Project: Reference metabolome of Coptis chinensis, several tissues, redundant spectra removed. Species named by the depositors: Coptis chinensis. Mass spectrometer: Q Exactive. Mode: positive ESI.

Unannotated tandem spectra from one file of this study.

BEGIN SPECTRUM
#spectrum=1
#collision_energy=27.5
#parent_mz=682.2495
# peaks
320.092 -> 100
682.250 -> 30
END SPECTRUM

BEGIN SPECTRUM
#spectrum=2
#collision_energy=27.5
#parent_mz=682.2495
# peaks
320.092 -> 100
682.250 -> 28
END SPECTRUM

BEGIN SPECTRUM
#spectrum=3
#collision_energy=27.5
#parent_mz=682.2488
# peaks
320.092 -> 100
682.249 -> 31
END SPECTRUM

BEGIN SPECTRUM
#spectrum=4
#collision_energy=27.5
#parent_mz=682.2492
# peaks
320.092 -> 100
682.250 -> 30
END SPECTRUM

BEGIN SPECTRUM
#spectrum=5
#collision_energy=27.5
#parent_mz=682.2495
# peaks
320.092 -> 100
682.250 -> 30
END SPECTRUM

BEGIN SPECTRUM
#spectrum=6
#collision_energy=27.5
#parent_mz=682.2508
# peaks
320.092 -> 100
682.250 -> 29
END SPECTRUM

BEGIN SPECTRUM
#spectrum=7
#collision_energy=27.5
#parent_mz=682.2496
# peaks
320.092 -> 100
682.250 -> 29
END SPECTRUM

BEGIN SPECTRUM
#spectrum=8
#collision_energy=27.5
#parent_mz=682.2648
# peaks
91.055 -> 9
119.049 -> 28
137.060 -> 10
151.075 -> 16
320.092 -> 16
322.107 -> 100
323.115 -> 58
324.123 -> 85
334.106 -> 15
682.264 -> 100
END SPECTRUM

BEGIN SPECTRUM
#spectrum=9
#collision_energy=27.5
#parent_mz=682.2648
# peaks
91.055 -> 9
119.049 -> 28
137.060 -> 10
151.075 -> 16
320.092 -> 16
322.107 -> 100
323.115 -> 58
324.123 -> 85
334.106 -> 15
682.264 -> 100
END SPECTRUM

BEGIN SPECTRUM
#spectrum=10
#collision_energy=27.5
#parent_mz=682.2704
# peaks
58.066 -> 97
176.071 -> 17
235.076 -> 9
263.070 -> 43
295.097 -> 25
297.112 -> 9
340.154 -> 20
350.139 -> 18
358.164 -> 18
682.272 -> 100
END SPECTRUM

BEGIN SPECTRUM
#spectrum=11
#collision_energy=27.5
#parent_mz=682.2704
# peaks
58.066 -> 97
176.071 -> 17
235.076 -> 9
263.070 -> 43
295.097 -> 25
297.112 -> 9
340.154 -> 20
350.139 -> 18
358.164 -> 18
682.272 -> 100
END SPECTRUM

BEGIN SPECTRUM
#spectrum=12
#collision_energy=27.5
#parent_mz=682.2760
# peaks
292.097 -> 10
320.091 -> 11
321.099 -> 29
336.123 -> 100
682.270 -> 13
END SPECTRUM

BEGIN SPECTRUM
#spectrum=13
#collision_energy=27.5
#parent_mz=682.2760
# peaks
292.097 -> 10
320.091 -> 11
321.099 -> 29
336.123 -> 100
682.270 -> 13
END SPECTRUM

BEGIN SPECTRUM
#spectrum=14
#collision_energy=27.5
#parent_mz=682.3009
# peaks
58.066 -> 43
137.060 -> 9
265.086 -> 7
277.086 -> 20
294.088 -> 19
297.112 -> 5
309.112 -> 54
320.090 -> 6
334.107 -> 7
682.302 -> 100
END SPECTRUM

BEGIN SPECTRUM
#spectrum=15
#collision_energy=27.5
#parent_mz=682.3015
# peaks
58.066 -> 39
137.060 -> 15
260.083 -> 8
275.106 -> 27
288.078 -> 13
303.102 -> 39
319.084 -> 12
334.107 -> 20
336.123 -> 12
682.304 -> 100
END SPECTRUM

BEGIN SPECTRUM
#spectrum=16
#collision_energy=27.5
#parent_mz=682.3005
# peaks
58.066 -> 47
137.060 -> 10
265.087 -> 6
277.086 -> 22
294.088 -> 20
297.112 -> 5
309.112 -> 53
319.084 -> 13
334.107 -> 25
682.304 -> 100
END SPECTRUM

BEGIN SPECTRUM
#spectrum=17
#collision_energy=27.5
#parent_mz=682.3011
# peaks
58.066 -> 42
137.060 -> 10
161.060 -> 4
265.087 -> 7
277.086 -> 21
294.089 -> 20
297.113 -> 4
309.112 -> 58
334.109 -> 5
682.302 -> 100
END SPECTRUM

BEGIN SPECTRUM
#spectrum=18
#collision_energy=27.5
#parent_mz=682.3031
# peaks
58.066 -> 41
137.060 -> 19
181.086 -> 16
275.106 -> 27
288.077 -> 12
303.102 -> 34
319.084 -> 16
320.090 -> 12
334.107 -> 35
682.307 -> 100
END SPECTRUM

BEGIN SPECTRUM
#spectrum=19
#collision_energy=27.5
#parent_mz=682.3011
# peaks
58.066 -> 44
137.060 -> 9
161.060 -> 4
265.085 -> 5
277.086 -> 20
294.089 -> 20
297.112 -> 4
309.112 -> 52
334.108 -> 4
682.302 -> 100
END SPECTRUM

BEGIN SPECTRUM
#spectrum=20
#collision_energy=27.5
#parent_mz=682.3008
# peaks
58.066 -> 38
137.060 -> 13
161.060 -> 5
257.096 -> 8
260.083 -> 8
275.106 -> 29
288.078 -> 11
303.102 -> 41
334.107 -> 8
682.303 -> 100
END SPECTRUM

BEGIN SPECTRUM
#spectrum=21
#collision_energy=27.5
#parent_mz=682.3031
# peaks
58.066 -> 41
137.060 -> 19
181.086 -> 16
275.106 -> 27
288.077 -> 12
303.102 -> 34
319.084 -> 16
320.090 -> 12
334.107 -> 35
682.307 -> 100
END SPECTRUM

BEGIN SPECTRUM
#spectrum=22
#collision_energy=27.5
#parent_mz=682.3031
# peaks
58.066 -> 41
137.060 -> 19
181.086 -> 16
275.106 -> 27
288.077 -> 12
303.102 -> 34
319.084 -> 16
320.090 -> 12
334.107 -> 35
682.307 -> 100
END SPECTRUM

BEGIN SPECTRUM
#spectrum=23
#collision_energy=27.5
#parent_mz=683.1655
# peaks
290.045 -> 4
318.041 -> 5
480.072 -> 2
625.123 -> 18
653.119 -> 47
668.142 -> 12
683.166 -> 100
END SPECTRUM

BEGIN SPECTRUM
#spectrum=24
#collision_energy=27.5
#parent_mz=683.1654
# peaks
181.134 -> 8
334.108 -> 8
350.102 -> 10
489.110 -> 8
609.130 -> 11
624.154 -> 14
639.140 -> 19
654.163 -> 7
655.165 -> 9
683.166 -> 100
END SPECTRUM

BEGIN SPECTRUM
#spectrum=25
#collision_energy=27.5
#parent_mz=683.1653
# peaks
278.083 -> 6
306.076 -> 55
319.083 -> 5
320.055 -> 10
334.071 -> 24
334.108 -> 6
335.078 -> 43
350.102 -> 100
655.169 -> 5
683.165 -> 60
END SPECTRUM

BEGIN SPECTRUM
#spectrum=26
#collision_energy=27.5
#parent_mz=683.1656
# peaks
278.081 -> 5
305.068 -> 5
306.076 -> 54
318.077 -> 5
320.055 -> 9
334.071 -> 20
335.078 -> 43
350.102 -> 100
683.166 -> 42
END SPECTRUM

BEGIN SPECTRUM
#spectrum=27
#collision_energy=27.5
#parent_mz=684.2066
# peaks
290.081 -> 12
304.060 -> 10
318.076 -> 13
319.084 -> 59
334.107 -> 100
336.123 -> 6
352.154 -> 5
684.206 -> 44
END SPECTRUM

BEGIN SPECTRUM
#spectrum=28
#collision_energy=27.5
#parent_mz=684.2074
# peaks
290.081 -> 9
304.060 -> 11
318.076 -> 14
319.084 -> 57
334.107 -> 100
684.205 -> 38
END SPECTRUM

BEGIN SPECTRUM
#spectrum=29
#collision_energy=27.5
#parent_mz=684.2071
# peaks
290.081 -> 10
304.060 -> 8
318.076 -> 12
319.084 -> 57
334.107 -> 100
684.205 -> 40
END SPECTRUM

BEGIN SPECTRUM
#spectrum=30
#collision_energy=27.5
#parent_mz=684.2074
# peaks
290.081 -> 9
304.060 -> 11
318.076 -> 14
319.084 -> 54
334.107 -> 100
684.204 -> 32
END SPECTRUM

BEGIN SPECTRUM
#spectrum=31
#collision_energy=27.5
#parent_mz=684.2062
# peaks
151.075 -> 46
175.075 -> 14
290.081 -> 12
304.060 -> 9
318.075 -> 15
319.084 -> 60
325.144 -> 19
334.107 -> 100
355.152 -> 10
684.205 -> 35
END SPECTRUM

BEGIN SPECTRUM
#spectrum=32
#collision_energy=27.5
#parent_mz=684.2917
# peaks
308.128 -> 11
322.107 -> 6
336.123 -> 21
337.131 -> 32
352.154 -> 100
684.291 -> 20
END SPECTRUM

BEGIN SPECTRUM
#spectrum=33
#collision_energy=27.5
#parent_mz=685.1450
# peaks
263.093 -> 9
278.081 -> 23
291.090 -> 18
307.084 -> 16
322.071 -> 85
350.064 -> 46
350.102 -> 11
378.060 -> 20
481.140 -> 7
685.140 -> 100
END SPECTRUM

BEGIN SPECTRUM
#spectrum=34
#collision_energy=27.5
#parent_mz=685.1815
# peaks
277.073 -> 8
306.076 -> 56
320.091 -> 9
321.099 -> 27
334.107 -> 12
364.081 -> 14
641.152 -> 8
655.135 -> 19
669.150 -> 17
685.181 -> 100
END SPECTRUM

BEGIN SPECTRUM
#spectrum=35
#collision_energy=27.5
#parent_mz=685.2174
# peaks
336.250 -> 5
362.102 -> 5
505.139 -> 20
625.198 -> 7
626.170 -> 8
627.175 -> 5
641.191 -> 33
655.176 -> 5
656.217 -> 9
685.218 -> 100
END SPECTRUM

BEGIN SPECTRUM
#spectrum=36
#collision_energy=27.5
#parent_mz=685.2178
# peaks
334.107 -> 10
336.122 -> 7
611.147 -> 5
625.169 -> 5
626.168 -> 6
627.176 -> 9
641.192 -> 27
655.171 -> 7
669.185 -> 10
685.218 -> 100
END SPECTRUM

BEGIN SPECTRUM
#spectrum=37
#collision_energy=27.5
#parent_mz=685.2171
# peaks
336.123 -> 9
347.079 -> 5
362.102 -> 20
505.140 -> 14
626.167 -> 6
627.174 -> 6
641.191 -> 30
655.174 -> 5
656.216 -> 9
685.218 -> 100
END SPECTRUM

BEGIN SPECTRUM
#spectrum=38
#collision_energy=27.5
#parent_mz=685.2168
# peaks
320.093 -> 7
334.106 -> 6
336.120 -> 7
362.102 -> 12
364.081 -> 12
505.140 -> 21
626.166 -> 9
641.194 -> 29
656.215 -> 8
685.218 -> 100
END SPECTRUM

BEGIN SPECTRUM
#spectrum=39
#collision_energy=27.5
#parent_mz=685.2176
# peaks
306.075 -> 4
350.102 -> 8
512.135 -> 4
627.176 -> 13
641.191 -> 14
653.190 -> 6
654.165 -> 4
655.171 -> 14
669.187 -> 21
685.219 -> 100
END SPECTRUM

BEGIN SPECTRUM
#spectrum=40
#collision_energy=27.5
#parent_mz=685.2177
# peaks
609.165 -> 5
611.142 -> 6
625.171 -> 5
626.169 -> 8
627.178 -> 12
641.192 -> 29
654.200 -> 3
655.171 -> 6
669.187 -> 10
685.218 -> 100
END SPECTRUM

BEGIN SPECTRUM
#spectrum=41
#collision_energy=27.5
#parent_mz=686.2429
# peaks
58.066 -> 11
343.174 -> 11
344.176 -> 8
448.175 -> 12
463.161 -> 8
478.186 -> 23
508.160 -> 23
509.168 -> 33
524.191 -> 48
686.244 -> 100
END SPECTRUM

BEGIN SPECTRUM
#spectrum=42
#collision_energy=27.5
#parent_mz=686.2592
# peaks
320.128 -> 47
334.107 -> 8
443.174 -> 11
446.160 -> 20
458.163 -> 9
470.160 -> 15
474.155 -> 22
488.171 -> 26
502.185 -> 7
686.260 -> 100
END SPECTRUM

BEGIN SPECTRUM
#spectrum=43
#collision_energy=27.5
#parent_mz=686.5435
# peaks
235.178 -> 5
320.092 -> 10
337.127 -> 9
338.130 -> 7
362.672 -> 5
405.272 -> 100
414.046 -> 5
457.376 -> 63
499.422 -> 9
581.063 -> 5
END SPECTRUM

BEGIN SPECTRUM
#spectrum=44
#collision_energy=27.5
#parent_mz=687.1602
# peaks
292.060 -> 5
318.076 -> 7
320.057 -> 6
346.071 -> 5
349.058 -> 8
364.081 -> 100
657.149 -> 19
672.170 -> 4
END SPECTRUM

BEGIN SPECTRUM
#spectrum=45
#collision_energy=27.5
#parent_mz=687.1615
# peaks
334.108 -> 23
336.124 -> 19
438.096 -> 29
581.134 -> 50
595.113 -> 22
609.130 -> 45
610.133 -> 22
625.162 -> 56
669.150 -> 100
687.168 -> 75
END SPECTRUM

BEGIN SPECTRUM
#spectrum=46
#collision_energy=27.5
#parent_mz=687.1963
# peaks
306.076 -> 7
310.107 -> 7
334.071 -> 100
335.079 -> 9
349.094 -> 63
350.102 -> 22
687.191 -> 5
END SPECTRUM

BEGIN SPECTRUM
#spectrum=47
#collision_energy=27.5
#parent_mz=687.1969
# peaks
307.083 -> 22
308.090 -> 13
319.082 -> 10
320.092 -> 73
321.095 -> 63
322.108 -> 27
334.108 -> 15
336.086 -> 8
351.104 -> 8
687.193 -> 100
END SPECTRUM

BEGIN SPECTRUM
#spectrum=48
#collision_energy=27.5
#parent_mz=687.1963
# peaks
318.076 -> 6
320.056 -> 5
349.058 -> 8
364.081 -> 100
657.151 -> 15
687.196 -> 32
END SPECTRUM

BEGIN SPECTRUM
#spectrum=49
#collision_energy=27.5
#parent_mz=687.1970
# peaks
323.089 -> 6
424.121 -> 5
452.112 -> 15
454.129 -> 10
466.084 -> 5
480.105 -> 6
481.117 -> 7
482.121 -> 5
496.139 -> 33
687.197 -> 100
END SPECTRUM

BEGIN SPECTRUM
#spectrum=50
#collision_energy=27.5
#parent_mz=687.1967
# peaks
277.073 -> 11
278.045 -> 7
293.068 -> 20
307.083 -> 12
308.092 -> 10
321.063 -> 32
336.086 -> 24
505.140 -> 10
533.135 -> 22
687.198 -> 100
END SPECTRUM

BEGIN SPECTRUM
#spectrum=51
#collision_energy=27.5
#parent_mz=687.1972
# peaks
319.085 -> 5
320.092 -> 36
334.107 -> 9
335.115 -> 9
336.124 -> 5
595.149 -> 4
613.158 -> 4
627.175 -> 6
643.204 -> 4
687.197 -> 100
END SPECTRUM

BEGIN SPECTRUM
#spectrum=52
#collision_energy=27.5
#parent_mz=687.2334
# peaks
276.102 -> 9
291.125 -> 8
305.105 -> 10
320.128 -> 45
336.123 -> 8
629.196 -> 8
643.208 -> 11
657.194 -> 11
671.203 -> 14
687.235 -> 100
END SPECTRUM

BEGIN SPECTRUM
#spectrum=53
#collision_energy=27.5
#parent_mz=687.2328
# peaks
175.039 -> 4
320.090 -> 15
336.124 -> 4
364.081 -> 9
629.190 -> 11
643.210 -> 19
655.195 -> 10
657.188 -> 16
671.201 -> 31
687.233 -> 100
END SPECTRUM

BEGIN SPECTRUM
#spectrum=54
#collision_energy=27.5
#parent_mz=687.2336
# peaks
276.102 -> 8
305.105 -> 12
320.128 -> 44
323.115 -> 8
336.123 -> 9
629.194 -> 7
643.206 -> 12
657.186 -> 12
671.200 -> 15
687.234 -> 100
END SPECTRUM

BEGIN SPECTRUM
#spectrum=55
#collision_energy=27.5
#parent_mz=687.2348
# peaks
276.101 -> 9
305.104 -> 10
320.128 -> 49
323.115 -> 11
336.123 -> 9
629.194 -> 9
643.208 -> 11
657.189 -> 13
671.202 -> 19
687.239 -> 100
END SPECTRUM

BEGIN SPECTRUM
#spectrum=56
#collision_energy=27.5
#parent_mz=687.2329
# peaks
276.102 -> 7
305.104 -> 9
320.128 -> 48
323.115 -> 10
334.107 -> 10
629.189 -> 7
643.207 -> 10
657.187 -> 14
671.200 -> 16
687.233 -> 100
END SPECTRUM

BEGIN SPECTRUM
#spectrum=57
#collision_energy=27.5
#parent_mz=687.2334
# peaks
276.102 -> 9
304.096 -> 7
305.104 -> 10
320.128 -> 48
336.122 -> 7
629.191 -> 7
643.207 -> 10
657.190 -> 9
671.203 -> 17
687.235 -> 100
END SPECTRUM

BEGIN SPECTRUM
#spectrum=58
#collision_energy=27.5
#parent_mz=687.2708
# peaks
292.096 -> 9
306.076 -> 7
319.084 -> 6
320.091 -> 14
321.099 -> 27
334.107 -> 16
336.123 -> 100
350.102 -> 8
643.195 -> 5
END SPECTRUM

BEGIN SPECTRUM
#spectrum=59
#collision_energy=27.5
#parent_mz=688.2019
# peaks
292.097 -> 4
320.092 -> 100
688.203 -> 6
END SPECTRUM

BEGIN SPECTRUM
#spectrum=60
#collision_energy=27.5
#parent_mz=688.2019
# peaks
320.092 -> 100
688.202 -> 10
END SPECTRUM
